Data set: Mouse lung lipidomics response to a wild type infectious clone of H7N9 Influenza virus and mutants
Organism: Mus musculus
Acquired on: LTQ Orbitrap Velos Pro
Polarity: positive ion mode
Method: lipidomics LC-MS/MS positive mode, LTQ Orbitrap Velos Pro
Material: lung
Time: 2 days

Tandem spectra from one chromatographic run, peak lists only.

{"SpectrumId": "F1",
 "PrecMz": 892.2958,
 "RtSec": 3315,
 "masses": [280.967,341.021,355.048,371.053,429.077,445.068,503.112,814.509,815.232,829.317],
 "heights": [19,11,100,20,26,26,29,13,48,16]}

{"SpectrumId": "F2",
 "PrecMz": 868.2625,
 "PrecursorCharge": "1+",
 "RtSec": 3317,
 "masses": [355.062,356.065,357.071,358.056,359.149,447.099,505.139,818.334,819.197,833.269],
 "heights": [20,33,46,25,12,13,13,20,100,35]}

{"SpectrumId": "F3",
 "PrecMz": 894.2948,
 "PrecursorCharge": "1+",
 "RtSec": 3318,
 "masses": [355.032,356.032,357.119,371.139,429.249,431.185,505.117,579.190,817.209,831.345],
 "heights": [87,36,75,20,24,20,39,20,100,40]}

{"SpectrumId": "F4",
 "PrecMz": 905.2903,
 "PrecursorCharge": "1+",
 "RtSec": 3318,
 "masses": [353.146,549.368,638.119,639.818,719.859,781.573,845.378,859.669,860.668,887.700],
 "heights": [27,27,100,43,31,25,27,26,41,47]}

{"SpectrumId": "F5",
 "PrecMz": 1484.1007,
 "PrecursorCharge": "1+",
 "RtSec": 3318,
 "masses": [540.509,734.608,735.503,736.615,748.583,749.577,750.697,763.688,792.859,1425.226],
 "heights": [18,95,17,29,39,50,100,13,14,31]}

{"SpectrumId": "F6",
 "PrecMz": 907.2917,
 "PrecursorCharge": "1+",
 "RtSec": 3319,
 "masses": [341.059,342.040,355.104,356.118,429.075,429.976,636.625,847.802,889.791,890.688],
 "heights": [45,35,28,30,100,51,21,24,43,22]}

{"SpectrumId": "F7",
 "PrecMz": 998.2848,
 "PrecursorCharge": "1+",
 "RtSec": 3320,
 "masses": [267.000,281.021,341.047,355.056,371.108,429.083,445.150,503.126,962.572,963.271],
 "heights": [6,13,21,33,18,52,16,69,19,100]}

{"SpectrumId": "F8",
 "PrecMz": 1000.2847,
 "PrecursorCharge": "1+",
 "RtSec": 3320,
 "masses": [340.866,355.031,357.151,429.124,430.195,431.138,503.136,504.118,505.191,965.151],
 "heights": [7,9,15,19,19,18,22,16,28,100]}

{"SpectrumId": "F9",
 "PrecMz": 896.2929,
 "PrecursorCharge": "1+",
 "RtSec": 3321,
 "masses": [341.176,355.164,356.043,357.044,358.220,433.221,579.084,711.802,819.181,833.363],
 "heights": [41,27,76,59,24,22,21,27,100,23]}

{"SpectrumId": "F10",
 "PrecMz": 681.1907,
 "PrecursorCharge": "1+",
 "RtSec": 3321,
 "masses": [162.958,183.996,206.973,237.006,281.061,311.042,355.027,385.038,429.038,459.118],
 "heights": [11,1,6,100,2,13,3,12,3,12]}

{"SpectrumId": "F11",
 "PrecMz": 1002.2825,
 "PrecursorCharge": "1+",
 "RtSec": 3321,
 "masses": [283.063,357.127,373.125,430.096,431.172,505.167,506.233,507.124,965.717,967.120],
 "heights": [8,12,7,10,19,10,8,7,9,100]}

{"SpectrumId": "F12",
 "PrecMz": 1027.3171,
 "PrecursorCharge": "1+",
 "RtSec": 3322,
 "masses": [281.068,355.060,371.089,429.141,430.126,431.159,503.102,504.107,505.138,965.291],
 "heights": [46,67,43,76,50,57,76,50,67,100]}

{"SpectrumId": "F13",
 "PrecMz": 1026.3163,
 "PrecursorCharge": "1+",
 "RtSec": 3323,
 "masses": [281.043,355.075,356.047,371.153,429.169,430.064,446.179,503.171,504.173,964.195],
 "heights": [43,57,34,37,85,53,33,55,58,100]}

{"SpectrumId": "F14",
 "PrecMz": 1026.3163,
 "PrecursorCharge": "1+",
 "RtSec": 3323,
 "masses": [267.008,281.044,340.982,355.039,371.062,429.061,445.130,503.153,519.181,963.310],
 "heights": [15,43,37,60,42,100,27,65,8,53]}

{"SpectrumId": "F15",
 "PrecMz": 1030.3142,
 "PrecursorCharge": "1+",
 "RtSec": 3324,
 "masses": [281.185,355.195,430.135,431.198,432.126,504.151,505.163,506.262,507.188,967.181],
 "heights": [61,38,81,84,44,41,63,41,64,100]}

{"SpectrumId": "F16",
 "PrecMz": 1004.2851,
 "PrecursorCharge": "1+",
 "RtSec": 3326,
 "masses": [357.043,373.183,431.140,432.158,433.181,505.096,507.249,968.282,969.253,1004.289],
 "heights": [2,1,2,2,2,2,2,1,14,100]}

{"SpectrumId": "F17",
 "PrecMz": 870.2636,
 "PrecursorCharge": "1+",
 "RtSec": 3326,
 "masses": [184.073,261.746,397.724,464.252,542.022,556.182,602.819,774.756,828.824,833.565],
 "heights": [100,8,8,8,8,9,7,8,9,9]}

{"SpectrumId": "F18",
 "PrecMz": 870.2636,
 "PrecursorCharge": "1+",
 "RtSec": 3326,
 "masses": [355.024,356.107,357.024,358.077,359.045,373.087,507.136,821.105,835.135,870.254],
 "heights": [5,7,19,14,10,5,8,53,18,100]}

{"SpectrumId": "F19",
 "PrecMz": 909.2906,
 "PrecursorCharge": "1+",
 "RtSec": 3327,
 "masses": [208.039,238.047,283.285,430.235,649.513,832.349,849.768,850.808,890.963,891.771],
 "heights": [23,24,51,28,100,30,34,29,34,32]}

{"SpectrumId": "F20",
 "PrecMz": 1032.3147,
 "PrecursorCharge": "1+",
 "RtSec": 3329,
 "masses": [283.018,355.143,431.165,431.987,433.128,505.095,507.220,508.278,509.219,969.477],
 "heights": [56,55,64,44,76,42,89,43,68,100]}

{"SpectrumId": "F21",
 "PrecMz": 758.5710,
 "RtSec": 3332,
 "masses": [184.024,185.025,503.167,574.490,575.622,577.598,697.615,698.536,699.535,740.629],
 "heights": [100,4,2,3,5,2,3,20,46,4]}

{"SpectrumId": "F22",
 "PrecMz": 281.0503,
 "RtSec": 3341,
 "masses": [123.136,125.061,171.120,221.142,235.136,245.176,262.275,263.225,264.172,265.069],
 "heights": [5,6,5,38,6,12,10,100,7,13]}

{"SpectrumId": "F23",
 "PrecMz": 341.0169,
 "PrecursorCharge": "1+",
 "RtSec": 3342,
 "masses": [81.081,95.070,97.048,109.111,111.091,123.115,267.199,285.220,323.276,324.944],
 "heights": [6,5,8,7,5,4,12,20,5,100]}

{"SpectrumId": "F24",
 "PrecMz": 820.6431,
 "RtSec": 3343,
 "masses": [184.031,651.550,678.711,679.589,680.240,749.671,760.668,761.588,762.640,802.646],
 "heights": [71,13,3,100,4,3,3,10,14,6]}

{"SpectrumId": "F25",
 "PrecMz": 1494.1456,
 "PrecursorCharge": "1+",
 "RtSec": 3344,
 "masses": [734.583,735.671,748.577,760.595,761.474,774.630,917.644,943.755,944.783,1435.186],
 "heights": [95,2,14,100,4,17,7,7,1,7]}

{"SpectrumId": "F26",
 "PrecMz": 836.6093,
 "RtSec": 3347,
 "masses": [183.997,184.934,355.027,371.050,372.085,373.156,431.115,445.129,447.110,651.582],
 "heights": [100,13,9,12,8,10,10,10,11,36]}

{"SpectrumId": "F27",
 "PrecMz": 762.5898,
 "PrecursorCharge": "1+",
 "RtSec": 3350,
 "masses": [184.012,184.989,185.986,497.421],
 "heights": [100,25,10,1]}

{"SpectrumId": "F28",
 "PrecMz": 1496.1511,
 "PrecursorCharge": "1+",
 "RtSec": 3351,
 "masses": [734.619,735.624,736.615,749.649,760.667,761.620,762.608,775.646,776.607,1437.191],
 "heights": [55,100,49,14,60,97,70,14,12,10]}

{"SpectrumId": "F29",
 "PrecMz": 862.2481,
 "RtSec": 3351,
 "masses": [184.019,185.030,281.093,341.069,355.025,371.068,429.139,445.148,502.967,802.633],
 "heights": [89,20,14,44,39,74,81,100,17,18]}

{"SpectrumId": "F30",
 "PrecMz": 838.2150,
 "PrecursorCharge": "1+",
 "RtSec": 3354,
 "masses": [184.000,357.035,371.077,373.071,431.065,433.093,447.136,448.070,449.085,653.577],
 "heights": [73,61,46,90,78,43,100,48,49,64]}

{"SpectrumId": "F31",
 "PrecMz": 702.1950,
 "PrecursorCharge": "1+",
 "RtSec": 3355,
 "masses": [207.007,237.029,238.009,239.004,311.046,311.982,313.037,357.043,387.078,684.802],
 "heights": [7,100,34,42,11,6,9,6,6,5]}

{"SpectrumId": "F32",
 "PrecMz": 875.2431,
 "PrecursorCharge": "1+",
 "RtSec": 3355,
 "masses": [184.077,221.952,292.086,293.131,619.449,814.455,815.568,816.603,856.644,857.723],
 "heights": [14,21,100,25,14,28,36,19,30,36]}

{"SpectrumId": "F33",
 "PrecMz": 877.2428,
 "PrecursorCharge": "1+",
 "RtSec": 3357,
 "masses": [300.004,478.423,479.551,504.428,505.363,560.563,817.820,834.641,858.799,859.692],
 "heights": [58,100,41,71,37,65,38,42,36,63]}

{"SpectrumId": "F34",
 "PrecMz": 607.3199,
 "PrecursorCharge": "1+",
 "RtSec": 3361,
 "masses": [223.052,224.055,279.114,280.118,281.121,297.125,298.128,344.089,495.196,607.321],
 "heights": [20,14,64,80,45,10,15,11,12,100]}

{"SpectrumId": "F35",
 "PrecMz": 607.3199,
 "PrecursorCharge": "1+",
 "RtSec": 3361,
 "masses": [272.181,279.093,280.092,335.168,336.156,337.178,494.229,495.218,550.294,551.297],
 "heights": [26,50,54,36,73,46,38,35,44,100]}

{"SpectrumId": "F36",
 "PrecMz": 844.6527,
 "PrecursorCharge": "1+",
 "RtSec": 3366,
 "masses": [184.086,659.622,661.546,703.570,784.721,785.649,786.719,788.519,808.857,826.633],
 "heights": [28,88,3,100,12,31,32,5,3,32]}

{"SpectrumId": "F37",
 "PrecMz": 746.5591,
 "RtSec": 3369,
 "masses": [183.992,184.992,386.240,577.553,603.568,604.609,605.557,606.565,703.470,728.624],
 "heights": [41,3,1,7,9,14,100,2,15,4]}

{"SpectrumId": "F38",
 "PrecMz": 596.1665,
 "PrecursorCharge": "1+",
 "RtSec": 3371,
 "masses": [149.045,221.084,239.095,266.999,281.051,285.010,299.062,355.070,400.985,418.995],
 "heights": [25,37,17,10,21,53,26,100,16,9]}

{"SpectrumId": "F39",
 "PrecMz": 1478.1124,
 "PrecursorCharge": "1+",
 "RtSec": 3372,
 "masses": [718.698,732.769,734.718,744.642,748.699,758.562,760.697,774.607,927.949,1419.341],
 "heights": [27,8,46,100,13,8,27,10,6,12]}

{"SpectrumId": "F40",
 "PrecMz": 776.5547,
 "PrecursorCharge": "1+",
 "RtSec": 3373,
 "masses": [184.002,364.261,385.272,387.297,388.241,390.253,392.255,416.235,635.561,758.585],
 "heights": [16,7,11,31,5,100,36,11,10,31]}

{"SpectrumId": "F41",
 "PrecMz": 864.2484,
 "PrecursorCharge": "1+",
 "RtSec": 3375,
 "masses": [343.112,355.132,371.210,373.113,429.072,445.193,446.255,503.224,782.667,815.333],
 "heights": [33,100,85,47,43,46,40,35,67,66]}

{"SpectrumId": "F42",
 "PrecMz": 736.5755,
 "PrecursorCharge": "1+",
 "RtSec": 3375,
 "masses": [125.000,184.073,185.077,186.077],
 "heights": [3,100,25,11]}

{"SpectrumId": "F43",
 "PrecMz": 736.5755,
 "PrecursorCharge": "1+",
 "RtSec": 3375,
 "masses": [184.028,185.022,186.024,479.494,497.422,498.485],
 "heights": [100,31,13,1,1,1]}

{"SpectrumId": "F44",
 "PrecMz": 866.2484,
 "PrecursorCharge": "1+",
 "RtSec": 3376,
 "masses": [355.051,357.091,373.190,431.113,447.259,783.710,806.595,807.603,817.196,831.155],
 "heights": [61,71,42,38,50,72,45,40,100,69]}

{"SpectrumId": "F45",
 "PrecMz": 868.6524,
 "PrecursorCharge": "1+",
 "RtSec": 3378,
 "masses": [683.738,730.574,777.991,783.922,794.795,808.599,809.689,810.647,850.774,851.672],
 "heights": [37,7,8,10,6,7,25,100,24,7]}

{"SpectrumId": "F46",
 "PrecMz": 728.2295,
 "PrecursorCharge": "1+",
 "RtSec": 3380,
 "masses": [363.251,364.227,365.236,366.279,586.603,587.579,651.163,669.476,709.562,710.654],
 "heights": [12,51,45,10,9,100,7,27,21,9]}

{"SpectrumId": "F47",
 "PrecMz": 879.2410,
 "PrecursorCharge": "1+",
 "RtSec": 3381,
 "masses": [478.441,504.593,505.400,536.420,564.009,640.153,802.218,819.634,834.627,861.753],
 "heights": [79,67,54,47,98,48,68,55,100,97]}

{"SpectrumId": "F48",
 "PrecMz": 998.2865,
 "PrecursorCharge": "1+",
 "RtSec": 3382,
 "masses": [281.052,341.053,355.049,371.136,429.131,503.203,962.759,963.382,980.037,980.932],
 "heights": [25,29,59,28,80,62,56,100,29,23]}

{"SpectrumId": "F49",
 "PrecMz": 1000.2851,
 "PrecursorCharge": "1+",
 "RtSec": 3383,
 "masses": [355.158,429.208,430.134,505.127,760.585,926.780,956.132,961.703,965.311,983.739],
 "heights": [24,21,18,11,10,12,8,8,100,10]}

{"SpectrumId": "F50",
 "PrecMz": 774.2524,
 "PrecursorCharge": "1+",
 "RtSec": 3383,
 "masses": [120.966,146.982,164.008,184.073,185.077,491.254,633.521,649.515,650.519,731.498],
 "heights": [16,19,18,100,7,6,10,11,8,11]}

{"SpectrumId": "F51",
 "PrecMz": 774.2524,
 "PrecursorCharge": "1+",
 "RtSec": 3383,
 "masses": [183.979,355.026,371.072,390.256,429.060,445.099,519.128,649.537,650.551,731.509],
 "heights": [18,39,62,43,27,68,18,76,45,100]}

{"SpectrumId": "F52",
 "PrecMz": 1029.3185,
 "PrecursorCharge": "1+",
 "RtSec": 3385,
 "masses": [357.142,371.307,430.168,431.058,505.169,748.107,922.010,966.260,1010.901,1011.905],
 "heights": [71,46,35,33,49,37,33,100,52,43]}

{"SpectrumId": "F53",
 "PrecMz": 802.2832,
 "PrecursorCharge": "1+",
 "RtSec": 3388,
 "masses": [184.006,355.065,371.056,390.277,413.345,416.304,445.076,742.557,743.580,784.610],
 "heights": [85,29,44,81,29,48,50,50,32,100]}

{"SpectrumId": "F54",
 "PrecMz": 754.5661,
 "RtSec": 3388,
 "masses": [146.982,184.073,364.262,365.264,389.305,390.309,391.311,549.484,571.469,695.450],
 "heights": [39,14,11,18,45,100,76,17,51,22]}

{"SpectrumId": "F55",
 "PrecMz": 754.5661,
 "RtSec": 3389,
 "masses": [364.290,365.268,366.223,389.336,390.306,391.310,571.488,613.589,695.529,736.602],
 "heights": [78,100,49,22,48,40,5,27,32,36]}

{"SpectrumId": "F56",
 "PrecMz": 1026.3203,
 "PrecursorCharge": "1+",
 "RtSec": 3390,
 "masses": [281.109,341.103,355.191,371.060,429.155,445.235,503.124,963.023,1008.104,1008.877],
 "heights": [37,48,62,32,85,22,100,60,13,15]}

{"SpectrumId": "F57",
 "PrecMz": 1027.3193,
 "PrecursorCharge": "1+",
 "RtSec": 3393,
 "masses": [281.076,355.075,373.216,429.155,430.462,431.228,504.289,505.118,965.294,1009.912],
 "heights": [49,60,49,61,53,100,87,60,61,54]}

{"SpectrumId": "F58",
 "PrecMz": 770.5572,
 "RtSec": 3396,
 "masses": [184.032,184.869,587.566,627.670,628.751,629.590,630.384,711.555,727.552],
 "heights": [25,1,2,7,13,100,4,11,1]}

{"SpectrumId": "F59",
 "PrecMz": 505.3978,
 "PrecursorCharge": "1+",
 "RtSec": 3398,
 "masses": [281.053,283.000,417.069,431.374,447.348,460.297,469.445,487.345,488.463,489.170],
 "heights": [32,62,34,21,28,36,19,100,35,33]}

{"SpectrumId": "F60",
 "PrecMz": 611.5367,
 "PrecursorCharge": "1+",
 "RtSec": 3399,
 "masses": [255.161,279.189,283.203,284.226,311.231,312.243,355.032,356.012,357.035,593.548],
 "heights": [17,83,100,41,20,10,64,88,38,40]}
